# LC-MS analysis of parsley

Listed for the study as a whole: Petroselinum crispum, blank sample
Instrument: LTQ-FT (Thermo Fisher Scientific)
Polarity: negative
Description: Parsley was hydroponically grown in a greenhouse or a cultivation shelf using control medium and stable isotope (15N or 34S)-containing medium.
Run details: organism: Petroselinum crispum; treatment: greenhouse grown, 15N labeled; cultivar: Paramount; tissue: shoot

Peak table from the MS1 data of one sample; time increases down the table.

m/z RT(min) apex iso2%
650.0521 49.59 2.7e4 -
1387.8041 49.59 2.5e4 -
613.9344 49.59 2.3e4 -
581.1523 49.59 1.9e4 -
552.5398 49.59 1.8e4 -
695.3498 49.59 1.7e4 -
577.2150 49.62 5.9e4 -
581.6172 49.62 3.0e4 -
533.2248 49.62 2.9e4 -
1372.3022 49.62 2.9e4 -
931.2529 49.62 2.9e4 -
1299.2930 49.65 6.1e4 29
1032.2219 49.65 5.7e4 -
637.1780 49.65 5.0e4 -
526.2415 49.65 3.2e4 -
1415.8037 49.65 2.5e4 -
591.1727 49.65 2.0e4 -
1357.2994 49.65 2.0e4 -
681.1679 49.68 8.3e4 -
679.2559 49.68 5.9e4 -
1400.2971 49.68 4.3e4 -
765.3556 49.68 3.9e4 -
409.2085 49.68 1.9e4 -
1075.2232 49.71 8.3e4 -
1017.2171 49.75 5.3e4 -
1443.2980 49.75 5.1e4 -
1385.7950 49.75 3.7e4 -
526.2125 49.75 3.0e4 -
613.9083 49.75 2.5e4 -
1471.7939 49.79 9.6e4 -
581.5999 49.79 3.1e4 -
650.0185 49.79 2.9e4 -
661.2720 49.79 2.5e4 -
147.0318 49.79 2.4e4 -
480.4505 49.79 2.0e4 -
552.5215 49.79 1.9e4 -
1105.0083 49.79 1.9e4 -
511.2404 49.79 1.8e4 -
833.1206 49.79 1.7e4 -
521.2248 49.83 8.0e4 -
1301.3656 49.83 4.0e4 32
581.5816 49.83 3.9e4 -
650.0002 49.83 3.4e4 -
1247.2985 49.83 3.0e4 -
480.4403 49.83 2.6e4 -
1018.7212 49.83 1.7e4 -
1193.3593 49.87 5.4e4 25
729.0979 49.87 5.3e4 -
735.1002 49.87 3.5e4 19
1157.3607 49.87 2.2e4 -
421.2085 49.90 5.5e4 -
1107.3574 49.90 3.6e4 21
581.6075 49.90 3.3e4 -
1097.4094 49.90 3.0e4 -
699.1678 49.90 2.7e4 -
1071.3579 49.90 2.1e4 -
459.2241 49.90 1.7e4 -
1031.3783 49.90 1.7e4 -
1067.2437 49.90 1.7e4 -
993.2899 49.93 8.3e4 13
413.2187 49.93 7.9e4 -
607.2044 49.93 4.2e4 -
1399.3448 49.93 2.6e4 -
613.9258 49.93 2.5e4 -
545.1310 49.93 2.3e4 -
480.4646 49.93 2.2e4 -
709.1992 49.96 7.2e4 -
905.4399 49.96 2.7e4 -
933.2687 49.96 2.3e4 -
1313.3428 49.96 1.9e4 -
480.4518 49.96 1.8e4 -
839.3926 49.96 1.7e4 -
453.1045 49.99 2.6e4 -
767.4105 50.02 7.0e4 -
563.1415 50.02 3.7e4 -
777.2249 50.02 3.4e4 -
607.3344 50.05 3.1e4 -
650.0495 50.05 2.4e4 -
526.2333 50.05 2.3e4 -
593.2821 50.09 4.2e4 -
1005.4772 50.09 3.5e4 -
689.1730 50.09 3.5e4 -
1127.3834 50.12 3.9e4 19
941.4609 50.12 2.2e4 -
915.4454 50.15 8.4e4 14
445.2085 50.15 3.3e4 -
591.1726 50.15 2.8e4 -
1117.3632 50.15 2.5e4 -
483.2008 50.15 1.9e4 -
689.3028 50.15 1.7e4 -
565.3237 50.19 4.6e4 -
1203.3636 50.19 2.8e4 -
903.3514 50.19 2.1e4 -
911.4146 50.19 1.7e4 -
667.3187 50.23 9.0e4 7
443.1928 50.23 5.5e4 -
1093.3419 50.23 3.7e4 -
519.3183 50.23 2.8e4 -
1179.3428 50.23 2.6e4 -
1117.5450 50.23 2.3e4 -
489.1984 50.26 9.8e4 -
653.1728 50.26 5.3e4 -
607.1672 50.26 4.1e4 -
1343.3192 50.26 2.6e4 33
1257.3179 50.26 1.8e4 -
999.2998 50.30 3.8e4 21
965.3314 50.33 8.2e4 -
633.1833 50.33 5.9e4 -
1125.2737 50.33 4.6e4 16
613.2509 50.33 2.1e4 -
994.1955 50.33 2.0e4 -
1037.4240 50.33 1.7e4 -
961.2991 50.36 5.3e4 -
753.3918 50.36 3.7e4 -
703.2826 50.36 3.7e4 -
973.2269 50.36 2.5e4 -
613.9093 50.36 1.9e4 -
1197.2597 50.39 7.7e4 22
1009.3213 50.39 4.2e4 -
811.4371 50.39 2.6e4 -
492.2175 50.39 2.3e4 -
736.7149 50.39 2.2e4 -
1069.2480 50.39 1.8e4 -
842.1736 50.43 2.6e4 -
1097.4091 50.43 2.4e4 29
1071.3210 50.47 5.5e4 23
481.1724 50.47 5.0e4 -
421.2086 50.47 3.9e4 -
581.6178 50.47 3.4e4 -
565.2145 50.47 3.3e4 -
650.0447 50.47 3.2e4 -
526.2281 50.47 3.2e4 -
613.9324 50.47 2.6e4 -
1381.2948 50.47 2.4e4 -
1051.2004 50.47 2.3e4 -
480.4698 50.47 2.2e4 -
552.5403 50.47 2.0e4 -
939.3143 50.51 9.8e4 15
1403.2821 50.51 5.8e4 -
1360.2815 50.51 5.0e4 -
373.1873 50.51 2.4e4 -
1101.2250 50.51 2.3e4 -
991.2167 50.51 2.2e4 -
736.7059 50.51 2.1e4 -
885.1740 50.51 2.0e4 -
517.0900 50.51 1.8e4 -
311.0566 50.54 8.5e4 -
1035.1629 50.54 6.9e4 -
1144.2266 50.54 5.4e4 -
999.2805 50.54 3.3e4 -
650.0250 50.54 3.2e4 -
1381.2582 50.54 2.9e4 -
1418.2866 50.54 2.3e4 -
480.4596 50.54 2.2e4 -
739.1881 50.54 2.1e4 -
1035.1243 50.54 2.0e4 38
207.0478 50.54 1.7e4 -
552.5362 50.54 1.7e4 -
975.3151 50.57 5.5e4 12
581.6294 50.57 2.8e4 -
526.2387 50.57 2.4e4 -
1035.1438 50.57 2.4e4 31
613.9442 50.57 1.9e4 -
689.1731 50.57 1.9e4 -
1093.2472 50.61 4.6e4 18
953.3297 50.61 3.5e4 -
699.1785 50.61 2.4e4 -
617.1518 50.61 2.2e4 -
526.2460 50.61 1.9e4 -
736.7312 50.61 1.8e4 -
1199.4789 50.61 1.7e4 -
481.2299 50.65 2.2e4 -
413.2186 50.65 2.0e4 -
963.3162 50.65 1.8e4 -
435.2244 50.65 1.7e4 -
611.2563 50.69 7.4e4 -
1019.2689 50.69 3.1e4 23
1033.2834 50.69 2.9e4 -
531.1513 50.72 2.8e4 -
957.2313 50.72 2.3e4 -
579.3032 50.72 1.9e4 -
515.1775 50.75 7.1e4 -
705.2038 50.75 4.0e4 -
975.2428 50.75 3.5e4 -
480.4686 50.75 1.8e4 -
597.1831 50.78 4.4e4 -
1097.3723 50.78 4.3e4 23
973.2269 50.78 2.3e4 -
1001.4461 50.78 2.0e4 -
761.2300 50.81 3.8e4 -
413.1458 50.81 2.5e4 -
855.4640 50.81 2.1e4 -
661.2715 50.81 1.9e4 -
509.2037 50.81 1.9e4 -
563.1412 50.85 3.0e4 -
581.6378 50.85 1.8e4 -
526.2450 50.85 1.7e4 -
1019.3415 50.89 3.5e4 17
489.1984 50.93 9.0e4 -
995.3427 50.93 1.9e4 -
443.1928 50.96 5.5e4 -
423.2242 50.96 1.8e4 -
1003.4621 51.00 3.0e4 -
901.2419 51.00 1.8e4 -
991.3110 51.03 4.0e4 -
1253.2854 51.03 3.4e4 28
569.1883 51.03 3.2e4 -
1313.2699 51.03 2.5e4 24
526.2152 51.03 1.8e4 -
913.4309 51.03 1.7e4 -
1283.2956 51.07 6.3e4 28
931.2526 51.07 4.4e4 11
883.2311 51.07 2.6e4 -
581.6161 51.07 2.5e4 -
953.3309 51.07 2.1e4 -
1071.3006 51.07 1.7e4 31
481.2297 51.11 5.9e4 -
435.2243 51.11 5.3e4 -
983.3426 51.11 4.9e4 15
284.0329 51.11 3.2e4 -
613.9327 51.11 2.0e4 -
1183.3736 51.15 5.2e4 23
1121.2776 51.15 3.5e4 23
1225.2903 51.15 3.2e4 -
1227.2691 51.15 2.6e4 25
1197.3632 51.15 2.0e4 32
581.6009 51.15 1.9e4 -
1227.3732 51.18 7.6e4 24
633.1832 51.18 4.8e4 -
605.3188 51.18 1.9e4 -
678.2587 51.21 3.6e4 -
761.2303 51.21 3.4e4 -
526.2280 51.21 2.3e4 -
650.0448 51.21 2.2e4 -
479.2140 51.21 1.7e4 -
695.2501 51.21 1.7e4 -
651.3237 51.28 6.0e4 -
679.3552 51.28 3.3e4 -
551.3446 51.28 2.4e4 -
773.2067 51.28 1.8e4 -
817.1965 51.32 8.4e4 14
613.2509 51.32 7.7e4 -
511.1464 51.32 4.7e4 -
995.3071 51.32 1.8e4 -
639.2302 51.32 1.7e4 -
533.2247 51.39 5.3e4 -
1125.3300 51.39 2.8e4 20
937.3143 51.39 1.8e4 -
581.6080 51.39 1.7e4 -
423.2242 51.43 6.2e4 -
971.3419 51.43 5.0e4 15
469.2296 51.43 4.4e4 -
1021.2631 51.43 2.6e4 22
593.1518 51.46 4.9e4 -
767.3709 51.46 4.4e4 9
647.2926 51.46 2.5e4 -
469.1900 51.46 2.4e4 -
1139.3098 51.50 7.8e4 19
547.1463 51.50 6.3e4 -
581.6326 51.50 1.7e4 -
839.3922 51.53 3.2e4 -
969.2324 51.53 2.8e4 13
651.1564 51.53 2.3e4 -
579.3030 51.57 2.8e4 -
1019.3410 51.57 2.6e4 19
733.1990 51.57 2.3e4 -
1122.2818 51.57 1.7e4 -
769.1624 51.60 2.1e4 -
993.2893 51.64 3.8e4 13
633.1831 51.64 3.5e4 -
849.2466 51.64 2.8e4 -
593.2089 51.64 2.1e4 -
1033.3405 51.64 1.8e4 -
959.2464 51.68 2.0e4 -
883.2301 51.71 6.3e4 13
811.2092 51.71 3.1e4 14
397.1508 51.75 7.3e4 -
689.3026 51.75 6.8e4 8
989.2576 51.75 4.2e4 17
1003.4610 51.75 2.7e4 14
883.2877 51.75 2.5e4 -
1091.2896 51.75 2.3e4 24
763.2458 51.75 2.2e4 -
441.1407 51.75 2.0e4 -
651.1478 51.75 1.9e4 -
443.1562 51.75 1.9e4 -
798.2339 51.75 1.9e4 -
575.2717 51.79 2.8e4 -
413.1458 51.82 3.1e4 -
889.3713 51.85 4.7e4 -
765.1886 51.85 1.9e4 -
995.3405 51.89 9.1e4 17
1097.3729 51.96 4.4e4 -
695.3497 51.96 2.4e4 -
581.6198 51.96 2.0e4 -
697.2657 51.96 2.0e4 -
647.1986 52.04 3.0e4 -
1101.2741 52.04 1.9e4 -
1098.3764 52.08 2.5e4 -
581.6101 52.08 1.8e4 -
941.4608 52.11 9.8e4 15
1099.3893 52.11 5.6e4 21
577.2876 52.11 2.4e4 -
483.2009 52.11 2.3e4 28
1095.4304 52.11 2.1e4 -
1053.3853 52.11 2.0e4 -
511.2170 52.11 1.7e4 -
1139.3848 52.15 8.2e4 16
1153.2705 52.15 5.2e4 26
1355.3543 52.15 5.1e4 27
751.2120 52.15 4.1e4 16
933.4713 52.15 3.1e4 -
813.3765 52.15 2.4e4 -
661.1780 52.15 2.3e4 -
749.1720 52.15 2.3e4 -
717.2039 52.15 1.9e4 -
709.1776 52.15 1.8e4 -
587.1415 52.19 6.6e4 -
1297.3130 52.19 5.9e4 30
917.4611 52.19 3.3e4 -
635.2564 52.19 2.7e4 -
581.6285 52.22 2.0e4 -
650.0532 52.22 1.8e4 -
577.2147 52.25 7.6e4 -
1173.4261 52.25 6.8e4 19
533.2247 52.25 5.0e4 -
1115.3830 52.25 3.5e4 -
669.1465 52.25 2.5e4 -
526.2338 52.25 1.9e4 -
971.3412 52.28 2.9e4 -
1073.3735 52.28 2.0e4 -
1265.3227 52.28 1.7e4 31
797.2301 52.31 8.7e4 8
907.2883 52.31 6.8e4 13
1043.2318 52.31 4.8e4 16
632.1575 52.31 1.8e4 -
610.1623 52.35 2.7e4 -
517.1932 52.39 2.0e4 -
1117.3998 52.39 1.8e4 26
471.1878 52.42 2.3e4 -
1241.2859 52.42 2.1e4 23
353.1609 52.46 4.5e4 -
579.2303 52.46 2.1e4 -
789.2829 52.46 2.1e4 72
1413.3975 52.46 1.7e4 -
581.5882 52.46 1.7e4 -
941.2723 52.50 6.6e4 14
1141.4004 52.50 4.6e4 17
1387.3450 52.50 4.1e4 30
835.2671 52.50 1.9e4 -
1343.3185 52.50 1.8e4 24
845.3820 52.53 6.9e4 10
1091.3260 52.53 5.1e4 21
397.1509 52.53 2.6e4 -
849.2468 52.53 2.2e4 -
313.0722 52.53 1.7e4 -
353.1609 52.57 9.0e4 -
795.3082 52.57 3.9e4 13
1207.2793 52.61 6.6e4 32
819.2144 52.61 5.3e4 10
311.1503 52.61 1.7e4 -
559.1464 52.65 5.7e4 -
603.1361 52.65 5.7e4 -
581.1415 52.65 4.5e4 -
529.2381 52.65 3.8e4 -
663.1567 52.69 5.4e4 -
709.1624 52.69 2.3e4 -
713.3028 52.69 2.2e4 -
699.2505 52.73 3.7e4 -
383.1352 52.73 2.4e4 -
969.2317 52.73 2.0e4 15
681.1676 52.73 1.7e4 -
781.1982 52.77 6.1e4 8
791.2041 52.81 9.4e4 9
747.2145 52.81 1.9e4 -
687.2868 52.85 4.2e4 -
553.2146 52.85 2.9e4 -
567.1724 52.85 2.5e4 -
509.2246 52.85 1.9e4 -
639.1360 52.89 7.7e4 6
577.2874 52.89 3.1e4 -
779.2039 52.93 5.3e4 -
607.1672 52.93 2.1e4 -
471.1301 53.01 5.5e4 -
721.1622 53.01 3.3e4 7
789.1879 53.01 1.8e4 -
685.3806 53.05 2.8e4 -
737.2298 53.05 2.8e4 9
635.1621 53.09 8.8e4 5
661.2711 53.09 2.1e4 -
575.1413 53.09 2.0e4 -
603.2664 53.09 1.9e4 -
681.1674 53.13 1.8e4 -
423.2239 53.17 2.7e4 -
469.2295 53.17 2.0e4 -
781.2192 53.21 5.3e4 8
749.2301 53.21 1.9e4 -
1085.3149 53.25 1.9e4 22
381.1195 53.29 3.0e4 -
781.1986 53.29 1.8e4 -
